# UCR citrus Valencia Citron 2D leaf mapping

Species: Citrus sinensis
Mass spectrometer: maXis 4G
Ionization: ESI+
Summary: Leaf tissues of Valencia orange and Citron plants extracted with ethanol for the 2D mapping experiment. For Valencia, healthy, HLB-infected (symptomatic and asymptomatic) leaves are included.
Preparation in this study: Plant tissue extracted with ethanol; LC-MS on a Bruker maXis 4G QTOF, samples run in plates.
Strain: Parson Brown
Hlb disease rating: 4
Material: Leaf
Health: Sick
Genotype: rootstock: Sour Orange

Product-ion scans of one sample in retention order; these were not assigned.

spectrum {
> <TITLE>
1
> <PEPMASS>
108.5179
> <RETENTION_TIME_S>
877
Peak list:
96.514|94%
98.012|100%
}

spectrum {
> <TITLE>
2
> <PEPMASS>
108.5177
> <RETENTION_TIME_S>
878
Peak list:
88.005|21%
97.008|40%
98.014|100%
102.944|14%
106.016|57%
}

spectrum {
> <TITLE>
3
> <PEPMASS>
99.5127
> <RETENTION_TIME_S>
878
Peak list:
74.939|6%
78.998|7%
87.999|7%
89.002|3%
92.948|3%
93.000|4%
97.009|100%
98.004|5%
}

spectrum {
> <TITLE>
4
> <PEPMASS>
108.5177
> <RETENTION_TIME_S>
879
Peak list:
77.003|3%
87.004|33%
88.000|5%
89.010|4%
95.013|3%
96.010|27%
97.011|8%
98.014|100%
99.018|8%
106.016|17%
}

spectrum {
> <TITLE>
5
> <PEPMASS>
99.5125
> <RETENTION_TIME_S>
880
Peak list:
74.938|2%
88.004|19%
89.003|4%
96.011|3%
97.010|100%
98.008|7%
}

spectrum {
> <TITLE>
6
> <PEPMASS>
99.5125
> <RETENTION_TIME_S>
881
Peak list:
74.940|6%
78.998|3%
87.004|26%
88.004|33%
88.021|8%
89.003|9%
90.948|4%
96.010|15%
97.009|100%
98.008|15%
}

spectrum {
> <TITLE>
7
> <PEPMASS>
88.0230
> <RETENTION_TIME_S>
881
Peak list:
76.931|100%
}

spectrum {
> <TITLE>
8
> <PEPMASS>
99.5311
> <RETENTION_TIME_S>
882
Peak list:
76.932|7%
77.999|7%
87.003|69%
88.004|47%
88.021|26%
89.002|6%
96.009|63%
97.010|100%
97.029|25%
98.007|32%
}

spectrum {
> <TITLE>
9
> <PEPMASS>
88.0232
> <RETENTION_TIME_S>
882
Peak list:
86.008|100%
}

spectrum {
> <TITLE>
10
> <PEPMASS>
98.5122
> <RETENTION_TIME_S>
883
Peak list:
77.999|17%
86.006|8%
87.004|100%
88.004|6%
88.023|10%
90.947|8%
94.996|4%
95.012|6%
96.010|91%
97.006|23%
}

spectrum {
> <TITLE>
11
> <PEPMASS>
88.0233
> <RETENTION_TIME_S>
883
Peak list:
77.999|90%
82.997|100%
85.008|81%
86.008|61%
}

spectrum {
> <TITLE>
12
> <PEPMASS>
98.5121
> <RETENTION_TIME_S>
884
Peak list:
77.999|7%
87.004|85%
88.004|4%
88.022|6%
88.950|3%
90.946|5%
95.011|6%
96.010|100%
97.008|7%
}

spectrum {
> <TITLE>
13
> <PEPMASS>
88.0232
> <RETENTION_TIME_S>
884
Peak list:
77.999|68%
82.998|28%
86.005|100%
}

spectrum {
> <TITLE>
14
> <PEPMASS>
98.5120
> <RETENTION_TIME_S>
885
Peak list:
77.997|10%
86.005|3%
87.004|100%
90.946|3%
95.011|6%
96.009|92%
97.009|11%
}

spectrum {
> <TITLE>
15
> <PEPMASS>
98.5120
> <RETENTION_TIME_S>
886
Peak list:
77.998|8%
86.006|4%
86.940|2%
87.004|100%
87.032|2%
88.004|5%
95.010|7%
96.009|86%
97.010|9%
}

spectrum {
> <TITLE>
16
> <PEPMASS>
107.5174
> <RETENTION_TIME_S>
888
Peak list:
77.002|22%
86.006|100%
87.005|55%
88.938|9%
90.902|10%
95.009|76%
97.007|13%
98.015|19%
104.016|21%
105.069|18%
}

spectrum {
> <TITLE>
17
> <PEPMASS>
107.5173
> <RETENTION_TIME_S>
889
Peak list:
77.999|11%
86.006|100%
87.005|55%
94.013|17%
95.012|15%
96.011|15%
98.012|54%
99.011|12%
104.014|22%
104.036|18%
}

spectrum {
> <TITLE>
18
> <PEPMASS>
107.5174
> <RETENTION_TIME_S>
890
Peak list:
77.002|21%
79.941|5%
86.006|100%
86.985|12%
87.003|11%
89.886|14%
95.012|55%
97.008|12%
100.991|14%
}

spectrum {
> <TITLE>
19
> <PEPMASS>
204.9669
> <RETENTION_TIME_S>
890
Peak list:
158.000|37%
160.020|92%
163.942|25%
172.029|61%
181.952|39%
183.040|29%
186.955|96%
192.038|100%
193.040|36%
204.969|87%
}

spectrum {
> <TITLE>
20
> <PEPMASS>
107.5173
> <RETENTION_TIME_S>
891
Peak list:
86.005|100%
87.003|59%
95.009|61%
96.009|48%
98.020|46%
99.013|54%
104.014|50%
}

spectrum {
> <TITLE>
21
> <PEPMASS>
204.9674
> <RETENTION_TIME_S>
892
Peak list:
114.968|9%
160.019|36%
163.946|14%
172.032|35%
181.952|17%
185.057|14%
186.953|23%
192.039|100%
198.998|11%
204.967|40%
}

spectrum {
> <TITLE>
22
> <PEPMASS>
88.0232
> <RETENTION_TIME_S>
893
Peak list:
77.999|38%
82.996|39%
85.994|36%
86.008|100%
}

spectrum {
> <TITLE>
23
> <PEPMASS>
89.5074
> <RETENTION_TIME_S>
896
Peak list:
86.006|4%
87.004|100%
}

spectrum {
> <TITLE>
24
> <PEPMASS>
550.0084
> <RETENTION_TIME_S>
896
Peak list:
115.959|21%
133.968|31%
151.978|6%
247.932|7%
453.948|6%
505.762|7%
526.991|100%
527.496|34%
530.262|7%
538.499|19%
}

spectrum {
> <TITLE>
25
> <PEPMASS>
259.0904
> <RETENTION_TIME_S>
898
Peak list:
91.054|27%
146.035|43%
177.057|23%
189.050|23%
201.054|100%
205.053|34%
227.075|22%
229.051|94%
234.946|24%
243.064|33%
}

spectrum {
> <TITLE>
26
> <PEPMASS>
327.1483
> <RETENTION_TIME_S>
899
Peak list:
165.073|33%
227.066|44%
239.070|37%
241.044|37%
245.896|45%
255.061|53%
263.903|98%
271.097|100%
285.117|37%
297.119|51%
}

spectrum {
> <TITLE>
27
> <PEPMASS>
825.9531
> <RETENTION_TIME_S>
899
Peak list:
265.904|51%
340.926|55%
582.166|60%
657.514|70%
687.068|57%
693.958|100%
727.598|53%
757.559|53%
768.023|53%
822.033|55%
}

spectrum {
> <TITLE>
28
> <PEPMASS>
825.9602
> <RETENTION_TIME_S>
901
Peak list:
263.894|25%
284.900|13%
674.616|24%
719.343|15%
723.601|15%
726.920|15%
748.584|13%
768.062|15%
778.658|13%
825.969|100%
}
